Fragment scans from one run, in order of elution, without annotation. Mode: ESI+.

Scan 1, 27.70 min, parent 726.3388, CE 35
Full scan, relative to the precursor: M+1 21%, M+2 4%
     peak_mz     Relative
=========================
    504.0562          100
    525.8742           66
    526.9707           76
    694.9658           66

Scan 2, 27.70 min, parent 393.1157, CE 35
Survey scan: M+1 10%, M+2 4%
     peak_mz     Relative
=========================
    130.8794            6
    144.9252           12
    148.9602           53
    149.8916           21
    167.0309            6
    168.0688            7
    230.0606           26
    231.0771           35
    238.7417            8
    245.2491            6
    261.2049          100
    275.0430           60
    279.1486           15
    280.0402           19
    287.7099            5
    312.2619            6
    312.9237            6
    320.2124            5
    322.6548            4
    327.1967            5
    328.1793            6
    332.1921            9
    346.8657            7
    357.3161           11
    374.2616           49
    375.1762           41
    384.0294            7

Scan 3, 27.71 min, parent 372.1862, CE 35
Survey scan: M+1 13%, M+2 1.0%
     peak_mz     Relative
=========================
    179.2000            6
    222.9570            5
    224.0891           17
    255.0486            8
    277.7609            8
    295.2750           57
    296.1548           64
    314.1812           14
    323.8736           13
    327.0751            7
    329.0992            7
    342.9377           13
    355.1360          100
    355.9344           81
    364.2797           16
    366.8248           11

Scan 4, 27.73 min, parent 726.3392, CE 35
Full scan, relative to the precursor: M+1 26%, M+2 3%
     peak_mz     Relative
=========================
    440.2025           42
    548.5910           52
    576.2794          100
    579.3490           38
    597.4177           86
    607.9633           57
    659.8810           76
    661.7639           67

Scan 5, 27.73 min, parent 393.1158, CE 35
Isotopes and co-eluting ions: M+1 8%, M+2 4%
     peak_mz     Relative
=========================
    127.0235            8
    128.9949            5
    148.9635           65
    150.0297           43
    167.0436            8
    168.0306           11
    225.2521            6
    231.1234           33
    232.2646            4
    234.7337            8
    239.0517            6
    259.0283            7
    260.0631           14
    261.1981          100
    269.0123           13
    278.2799            8
    279.9708           21
    290.9585           17
    292.3583            5
    311.1851           14
    333.1045           17
    336.3290            8
    345.2339           22
    347.3432           12
    357.1218           15
    357.8081            9
    365.3994            8
    374.2047           31
    374.9887           63

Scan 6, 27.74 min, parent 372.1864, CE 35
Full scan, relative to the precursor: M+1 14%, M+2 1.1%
     peak_mz     Relative
=========================
    185.2038            5
    193.0344            5
    194.1156            7
    211.0256           18
    231.0531            5
    241.2233            7
    246.1977            5
    250.2608            6
    258.8024           18
    259.9941           29
    261.0358            5
    262.0588            8
    294.7142           63
    295.9108           70
    326.9837           12
    328.2672            5
    337.2454            9
    340.8640            5
    354.7782           41
    355.7185          100

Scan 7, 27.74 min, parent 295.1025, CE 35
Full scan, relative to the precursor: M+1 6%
     peak_mz     Relative
=========================
     96.9321           29
    126.9114           12
    132.9454           42
    144.8941           56
    162.9622            4
    168.9510            7
    174.9201           10
    211.0856            4
    223.0299            9
    241.0915           45
    248.9898           14
    258.9838          100
    277.0384           77

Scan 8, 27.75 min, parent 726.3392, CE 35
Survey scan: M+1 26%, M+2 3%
     peak_mz     Relative
=========================
    478.2431           31
    479.1010           34
    491.1221           65
    492.3558           53
    527.2292           47
    536.1987           40
    564.8925          100
    709.2716           53
    717.7560           62

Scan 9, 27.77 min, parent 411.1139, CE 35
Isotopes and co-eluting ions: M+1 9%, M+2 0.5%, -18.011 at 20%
     peak_mz     Relative
=========================
    121.0058            4
    231.1254           22
    248.3119            7
    249.1095           13
    272.9366            6
    277.1453            6
    279.1887            9
    282.1856            4
    291.1512            5
    292.1670            5
    308.9939            5
    325.1681            5
    347.4253            4
    361.2076            4
    370.0557            5
    374.4320            4
    375.1651           10
    381.1633           73
    388.3584            7
    393.1162          100
    402.2944            4

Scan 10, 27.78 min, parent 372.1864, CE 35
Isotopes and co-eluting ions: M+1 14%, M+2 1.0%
     peak_mz     Relative
=========================
    111.0709            8
    174.1490           17
    178.0235            7
    192.9888           18
    208.1935           11
    211.1077            9
    228.1284            9
    242.8809            8
    245.1937            9
    254.9735           17
    257.9583           10
    259.8323           19
    287.0406           48
    295.0706           36
    296.0415          100
    321.0316           14
    344.3528           12
    350.0058           13
    354.7953           94
    355.4110           94
    356.0565           95

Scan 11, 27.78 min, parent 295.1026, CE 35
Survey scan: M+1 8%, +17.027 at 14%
     peak_mz     Relative
=========================
     96.8934           34
    114.9196           82
    126.9733            8
    132.9471           32
    145.0299           39
    169.0198            9
    174.9840           13
    204.9758           10
    210.9738            5
    223.0335            5
    241.0172           35
    249.0929           20
    258.9774          100
    277.0121           76

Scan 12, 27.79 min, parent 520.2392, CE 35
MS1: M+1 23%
     peak_mz     Relative
=========================
    165.9834          100
    167.0737           54
    317.0753            4
    334.3142            5
    343.3224            5
    374.2238           23
    402.3190            7
    403.2619            9
    455.0365            4
    477.1823           10
    503.3911            8

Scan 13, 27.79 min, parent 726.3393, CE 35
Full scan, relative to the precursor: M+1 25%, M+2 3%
     peak_mz     Relative
=========================
    453.5205           52
    491.7227           48
    505.5021           41
    527.4285           48
    655.0452           55
    709.1132          100

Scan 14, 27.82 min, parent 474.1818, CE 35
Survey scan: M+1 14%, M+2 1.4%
     peak_mz     Relative
=========================
    230.9880            8
    249.0248            8
    374.8951           18
    393.1269           41
    410.2846           10
    410.9461          100
    456.3835            5

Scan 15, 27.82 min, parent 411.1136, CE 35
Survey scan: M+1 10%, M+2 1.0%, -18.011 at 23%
     peak_mz     Relative
=========================
    200.9159            5
    248.8854           19
    292.9634            6
    305.7711            4
    333.0815            6
    360.1855            5
    375.0597           15
    380.4397            8
    381.2124           46
    392.4499           17
    393.0753          100

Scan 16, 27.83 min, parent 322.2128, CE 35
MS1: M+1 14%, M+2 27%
     peak_mz     Relative
=========================
    234.1228           43
    251.1274           39
    305.1841          100

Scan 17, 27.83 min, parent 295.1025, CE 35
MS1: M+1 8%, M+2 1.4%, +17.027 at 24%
     peak_mz     Relative
=========================
     96.9657           41
    114.8526           73
    126.9993           10
    132.9061           42
    144.9910           42
    162.8655            4
    169.0187            7
    174.9189           20
    205.0046            8
    223.0341            5
    241.0717           38
    249.1222           19
    259.0768          100
    277.0234           85

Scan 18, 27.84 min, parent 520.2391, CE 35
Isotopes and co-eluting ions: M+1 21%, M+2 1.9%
     peak_mz     Relative
=========================
    146.1042            6
    152.0255            9
    166.0644          100
    167.0490           32
    209.2092            8
    241.1895            6
    297.9663            4
    299.2986            5
    321.1899            6
    340.9796            5
    348.9008            6
    369.1992            6
    374.2832           18
    402.1054            6
    421.2283            5
    439.5372            8
    446.0245           21
    498.3267            6
    503.2549           24

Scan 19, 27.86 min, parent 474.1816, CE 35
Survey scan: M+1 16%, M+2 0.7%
     peak_mz     Relative
=========================
    230.9310            9
    248.8752            5
    374.8704           17
    392.8978           43
    410.2171            6
    410.8741          100

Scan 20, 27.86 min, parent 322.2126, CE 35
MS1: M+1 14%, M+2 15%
     peak_mz     Relative
=========================
    234.1733           46
    251.0980           40
    305.1849          100

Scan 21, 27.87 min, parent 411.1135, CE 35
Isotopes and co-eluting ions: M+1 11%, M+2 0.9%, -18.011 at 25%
     peak_mz     Relative
=========================
    167.1407            6
    231.0219           38
    249.1392            7
    288.1003            4
    293.1826           11
    374.3837           10
    375.1134           16
    381.0447           32
    392.1469           20
    393.1515          100
    402.2750            6

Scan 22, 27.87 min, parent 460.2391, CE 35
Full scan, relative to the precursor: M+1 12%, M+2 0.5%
     peak_mz     Relative
=========================
    166.0715          100
    241.1692            9
    252.7816           58
    259.1758           18
    282.8082           81
    294.9000            8
    313.0038            7
    328.2735           32
    331.3142            8
    344.1432            8
    345.1505           11
    389.2303           11
    395.8429           12
    399.2165            9
    442.2845            9
    443.7245           13
    452.0221           10

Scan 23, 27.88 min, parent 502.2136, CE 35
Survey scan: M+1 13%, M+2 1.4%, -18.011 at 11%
     peak_mz     Relative
=========================
    212.9041           13
    230.9933           26
    236.0944           10
    248.7645           29
    283.0804            7
    293.0356            6
    306.3277            6
    314.7167           10
    339.3917            8
    374.8580           19
    379.7019            5
    387.2786            7
    392.9592          100
    405.7163            4
    409.0575            6
    411.0226           45
    426.1401            6
    451.0110            6
    456.3582            9
    464.2348            6
    484.3585           14
    493.9160            6

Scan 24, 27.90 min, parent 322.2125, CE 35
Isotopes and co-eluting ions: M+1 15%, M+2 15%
     peak_mz     Relative
=========================
    234.1114           45
    251.1486           39
    305.1877          100

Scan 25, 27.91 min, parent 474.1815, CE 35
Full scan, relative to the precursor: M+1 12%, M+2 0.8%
     peak_mz     Relative
=========================
    231.0217            7
    248.8585            9
    374.9054           20
    392.9181           50
    410.2517           13
    410.9610          100
    456.4146            6

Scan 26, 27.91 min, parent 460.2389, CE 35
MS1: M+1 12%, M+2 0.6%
     peak_mz     Relative
=========================
    136.9190            8
    162.9988            9
    166.0386          100
    178.2122           17
    240.9963           20
    252.8878           81
    277.2056            8
    282.8628           81
    295.1633           18
    307.0387            7
    313.1739            8
    315.0555            7
    319.3636           18
    328.1625           20
    337.2077            7
    344.0895           13
    346.3943           10
    389.3243           19
    416.2882           39
    426.2050           10
    428.3163           11
    435.8082            8
    442.0897           14
    443.5410            7

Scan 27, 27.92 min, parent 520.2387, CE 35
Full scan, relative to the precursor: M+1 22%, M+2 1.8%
     peak_mz     Relative
=========================
    166.0377          100
    167.0360           64
    344.3484            6
    371.2225            8
    374.4207            7
    379.1409            6
    391.8698            4
    402.1499            5
    409.9244            9
    423.2651            6
    491.0376           11
    503.2049           22
    504.9279            5

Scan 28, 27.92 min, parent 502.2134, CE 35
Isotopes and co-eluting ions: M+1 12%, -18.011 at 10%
     peak_mz     Relative
=========================
    172.9692           15
    175.2165           33
    213.0236           20
    230.9420           77
    320.1718           16
    350.9716           15
    369.1918           11
    370.2810           32
    393.0576          100
    403.6547           16
    410.8074           43
    483.1744           12
    484.1258           46
    485.1429           16
    492.8546           20

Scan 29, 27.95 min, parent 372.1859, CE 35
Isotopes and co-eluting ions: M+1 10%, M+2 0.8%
     peak_mz     Relative
=========================
    114.8664            5
    192.9226            8
    222.9746           21
    258.8411           23
    294.9138          100
    353.6574            6
    354.2909            6
    354.9084           64

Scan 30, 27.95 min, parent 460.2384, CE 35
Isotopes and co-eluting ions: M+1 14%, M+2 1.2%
     peak_mz     Relative
=========================
    163.1435           13
    165.9932          100
    178.1107           15
    213.0365            8
    240.1790           10
    246.8836            9
    252.9064           56
    259.2776           12
    265.2783           12
    282.7365           55
    319.2830            9
    327.4025           12
    328.3033           14
    347.2044           14
    364.7943            8
    378.7022           14
    397.0021           10
    416.0398           16
    424.1140           10
    425.9587           18
    427.4510           11
    442.2363            8
    443.2822           10

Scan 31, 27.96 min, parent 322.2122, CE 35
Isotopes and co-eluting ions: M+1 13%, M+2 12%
     peak_mz     Relative
=========================
    234.1419           49
    235.1191           10
    251.1517           44
    252.1526           10
    305.2053          100
    306.1943           31

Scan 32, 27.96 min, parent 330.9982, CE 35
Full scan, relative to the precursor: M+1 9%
     peak_mz     Relative
=========================
    151.0289            5
    168.0153           10
    289.8712          100
    312.1873            9
    313.2592           12

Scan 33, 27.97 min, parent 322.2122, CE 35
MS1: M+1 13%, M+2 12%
     peak_mz     Relative
=========================
    234.1258            6
    235.1234           15
    251.2090            5
    252.1329           16
    268.1478          100
    306.1630           50
    307.3284            9

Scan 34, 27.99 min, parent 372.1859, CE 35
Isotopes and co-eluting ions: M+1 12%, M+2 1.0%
     peak_mz     Relative
=========================
    192.8117            5
    222.9008           25
    258.8845           22
    294.8420          100
    354.0802           21
    354.8183           57

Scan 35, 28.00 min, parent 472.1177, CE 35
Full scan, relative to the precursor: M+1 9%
     peak_mz     Relative
=========================
    222.0293            6
    292.1840           22
    325.0964           33
    397.1823          100
    436.2327            9
    454.2807           13

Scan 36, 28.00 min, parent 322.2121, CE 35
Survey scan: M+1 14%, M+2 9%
     peak_mz     Relative
=========================
    234.1481           48
    235.2236           10
    251.1575           42
    252.2050            9
    305.1838          100
    306.2388           28

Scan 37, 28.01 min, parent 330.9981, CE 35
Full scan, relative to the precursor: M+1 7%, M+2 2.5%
     peak_mz     Relative
=========================
    150.0733            8
    168.0742           11
    289.8185          100
    312.2468            9
    313.1684           17

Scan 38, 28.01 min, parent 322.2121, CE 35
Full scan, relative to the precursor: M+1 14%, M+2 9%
     peak_mz     Relative
=========================
    234.1237            8
    235.1205           20
    251.1880            7
    252.1168           17
    268.0985          100
    306.1464           59
    307.2937           10

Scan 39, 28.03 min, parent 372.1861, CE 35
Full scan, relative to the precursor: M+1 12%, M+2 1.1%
     peak_mz     Relative
=========================
    114.9183            7
    192.9439            8
    222.9010           29
    258.2018            7
    258.8719           24
    295.0566          100

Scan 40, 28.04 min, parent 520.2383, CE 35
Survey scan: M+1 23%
     peak_mz     Relative
=========================
    166.0246          100

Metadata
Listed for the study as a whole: Petroselinum crispum, blank sample
Mass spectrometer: LTQ-FT (Thermo Fisher Scientific)
Sample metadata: treatment: cultivation shelf grown, 34S labeled; cultivar: Paramount; organism: Petroselinum crispum; tissue: root
Dataset: LC-MS analysis of parsley
